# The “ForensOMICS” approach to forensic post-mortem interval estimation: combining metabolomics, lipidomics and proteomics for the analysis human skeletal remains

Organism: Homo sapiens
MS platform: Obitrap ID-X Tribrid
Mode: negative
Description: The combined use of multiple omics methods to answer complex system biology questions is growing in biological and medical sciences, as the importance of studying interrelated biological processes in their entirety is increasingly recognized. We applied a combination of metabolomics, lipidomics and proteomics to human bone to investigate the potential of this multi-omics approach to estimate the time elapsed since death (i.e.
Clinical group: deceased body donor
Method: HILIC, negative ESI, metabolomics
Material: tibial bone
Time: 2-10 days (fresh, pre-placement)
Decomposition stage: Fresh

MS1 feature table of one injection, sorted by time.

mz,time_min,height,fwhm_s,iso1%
357.115,1.61,5.6e4,4,-
868.418,1.61,4.8e4,5,-
399.125,1.61,4.4e4,4,-
455.100,1.62,2.2e5,3,-
439.193,1.62,1.3e5,6,-
457.204,1.62,9.7e4,9,-
612.262,1.62,8.6e4,5,-
404.102,1.62,7.9e4,4,-
645.247,1.62,7.6e4,4,-
497.199,1.62,7.3e4,4,-
705.321,1.62,7.1e4,8,-
357.190,1.62,6.7e4,10,-
1111.510,1.62,6.0e4,7,-
529.225,1.62,5.8e4,4,-
501.360,1.63,1.9e5,4,-
583.228,1.63,1.7e5,5,-
519.370,1.63,1.4e5,4,-
695.334,1.63,1.3e5,5,-
407.205,1.63,8.3e4,8,-
517.354,1.63,8.1e4,2,-
891.422,1.63,7.7e4,7,-
437.178,1.63,7.4e4,6,-
461.190,1.63,7.4e4,3,-
420.989,1.63,7.4e4,6,-
665.291,1.63,7.2e4,6,-
637.293,1.63,7.0e4,5,-
764.356,1.63,6.5e4,4,-
585.325,1.63,6.0e4,5,-
883.417,1.63,5.9e4,5,-
405.189,1.63,5.7e4,5,-
685.309,1.63,5.0e4,4,-
593.256,1.64,2.0e5,6,37
477.360,1.64,1.8e5,4,-
415.232,1.64,1.8e5,4,-
667.306,1.64,1.6e5,4,-
526.206,1.64,1.6e5,5,53
485.236,1.64,1.6e5,8,-
553.222,1.64,1.4e5,4,-
483.219,1.64,1.4e5,6,-
482.185,1.64,1.3e5,3,-
456.170,1.64,1.3e5,3,-
568.273,1.64,1.2e5,8,-
521.386,1.64,1.2e5,4,-
548.018,1.64,1.1e5,5,-
510.179,1.64,1.1e5,2,-
359.206,1.64,1.0e5,5,-
427.143,1.64,9.7e4,2,-
503.201,1.64,9.7e4,5,-
710.312,1.64,9.3e4,6,-
653.325,1.64,9.2e4,7,-
525.229,1.64,9.2e4,8,-
567.238,1.64,8.7e4,4,-
610.244,1.64,8.7e4,4,-
378.153,1.64,8.7e4,4,-
580.272,1.64,8.7e4,7,-
571.346,1.64,8.5e4,5,-
712.363,1.64,8.5e4,5,-
524.247,1.64,8.3e4,6,-
469.153,1.64,8.2e4,2,-
404.168,1.64,8.2e4,3,-
572.267,1.64,8.1e4,9,-
555.239,1.64,8.1e4,4,-
499.214,1.64,8.0e4,7,-
825.410,1.64,7.9e4,5,-
401.216,1.64,7.9e4,5,-
711.327,1.64,7.8e4,5,-
434.179,1.64,7.7e4,4,-
417.071,1.64,7.6e4,7,-
424.182,1.64,7.2e4,8,-
597.249,1.64,7.1e4,4,-
423.199,1.64,7.1e4,5,-
595.272,1.64,6.4e4,8,-
462.174,1.64,6.3e4,2,-
741.359,1.64,6.0e4,5,-
722.346,1.64,5.9e4,5,-
411.148,1.64,5.9e4,3,-
540.190,1.64,5.8e4,3,-
432.164,1.64,5.5e4,4,-
406.147,1.64,5.4e4,3,-
623.314,1.64,5.3e4,5,-
389.195,1.64,4.6e4,5,-
526.174,1.64,4.6e4,2,-
574.238,1.64,4.6e4,4,-
441.209,1.65,2.0e5,4,-
573.362,1.65,1.9e5,4,-
484.202,1.65,1.7e5,4,38
465.208,1.65,1.6e5,6,-
383.206,1.65,1.5e5,5,-
385.132,1.65,1.5e5,3,-
497.235,1.65,1.5e5,7,-
499.250,1.65,1.4e5,8,-
442.192,1.65,1.2e5,7,-
430.192,1.65,1.2e5,6,-
365.195,1.65,1.1e5,7,-
552.277,1.65,1.1e5,7,-
598.283,1.65,1.1e5,6,-
756.317,1.65,1.0e5,6,-
495.219,1.65,9.1e4,5,-
655.304,1.65,9.1e4,4,-
459.221,1.65,9.0e4,10,-
709.353,1.65,9.0e4,8,-
736.362,1.65,8.7e4,9,-
385.221,1.65,8.6e4,6,-
651.310,1.65,8.5e4,4,-
381.190,1.65,8.3e4,5,-
425.215,1.65,8.1e4,9,-
734.348,1.65,8.0e4,5,-
469.206,1.65,7.9e4,10,-
512.195,1.65,7.8e4,6,-
481.204,1.65,7.5e4,5,-
428.176,1.65,7.4e4,7,-
584.302,1.65,7.3e4,8,-
697.350,1.65,7.1e4,5,-
386.166,1.65,6.6e4,4,-
569.255,1.65,6.6e4,8,-
724.361,1.65,6.3e4,5,-
585.226,1.65,6.2e4,3,-
707.336,1.65,6.1e4,6,-
663.309,1.65,5.7e4,4,-
355.174,1.65,4.8e4,5,-
655.341,1.65,4.7e4,7,-
367.211,1.66,2.1e5,5,-
467.224,1.66,1.9e5,7,34
598.015,1.66,1.8e5,4,-
582.287,1.66,1.6e5,7,-
541.261,1.66,1.4e5,4,-
509.235,1.66,1.3e5,7,-
640.292,1.66,1.2e5,5,-
382.171,1.66,1.0e5,10,-
523.250,1.66,1.0e5,9,-
453.210,1.66,1.0e5,9,-
454.192,1.66,9.8e4,6,-
400.182,1.66,9.4e4,5,-
608.257,1.66,9.2e4,6,-
564.276,1.66,9.1e4,8,-
547.250,1.66,8.9e4,9,-
584.266,1.66,8.7e4,5,-
600.297,1.66,7.9e4,9,-
553.260,1.66,7.9e4,8,-
677.325,1.66,7.9e4,6,-
439.230,1.66,7.6e4,7,-
391.211,1.66,7.5e4,2,-
395.242,1.66,7.1e4,5,-
474.218,1.66,6.5e4,7,-
638.312,1.66,6.3e4,5,-
440.177,1.66,6.3e4,4,-
543.240,1.66,6.2e4,4,-
818.372,1.66,6.1e4,6,-
592.308,1.66,5.3e4,5,-
368.192,1.67,1.6e5,7,-
355.160,1.67,1.5e5,8,-
426.197,1.67,1.4e5,8,-
527.245,1.67,1.3e5,7,-
469.240,1.67,1.3e5,9,-
354.126,1.67,1.3e5,4,-
624.297,1.67,1.2e5,8,-
377.232,1.67,1.2e5,7,-
357.263,1.67,1.2e5,5,-
513.229,1.67,1.2e5,5,-
455.225,1.67,1.1e5,9,-
821.417,1.67,1.0e5,5,-
427.230,1.67,1.0e5,6,-
685.342,1.67,1.0e5,11,-
572.303,1.67,1.0e5,7,-
610.319,1.67,1.0e5,6,-
513.267,1.67,1.0e5,8,-
352.219,1.67,9.9e4,5,-
518.223,1.67,9.6e4,7,-
370.171,1.67,9.4e4,9,-
639.309,1.67,9.1e4,8,-
486.218,1.67,9.0e4,7,-
608.302,1.67,8.5e4,6,-
569.331,1.67,8.3e4,3,-
557.255,1.67,8.2e4,4,-
556.274,1.67,7.3e4,9,-
401.165,1.67,7.3e4,4,-
368.156,1.67,6.8e4,6,-
357.140,1.67,6.7e4,5,-
709.314,1.67,6.7e4,6,-
393.226,1.67,6.5e4,5,-
610.282,1.67,6.2e4,6,-
681.319,1.67,6.2e4,5,-
424.964,1.67,5.9e4,5,-
535.251,1.67,5.6e4,10,-
425.164,1.67,5.3e4,4,-
410.166,1.67,5.3e4,5,-
413.216,1.67,5.2e4,15,-
399.200,1.67,3.9e4,5,-
511.251,1.68,1.9e5,8,-
456.208,1.68,1.5e5,7,-
384.187,1.68,1.4e5,7,-
355.247,1.68,1.3e5,5,-
490.228,1.68,1.3e5,7,-
390.162,1.68,1.2e5,4,-
539.245,1.68,1.1e5,6,-
543.277,1.68,1.1e5,8,-
594.287,1.68,1.0e5,6,-
570.288,1.68,1.0e5,7,-
665.324,1.68,9.8e4,7,-
526.264,1.68,9.7e4,7,-
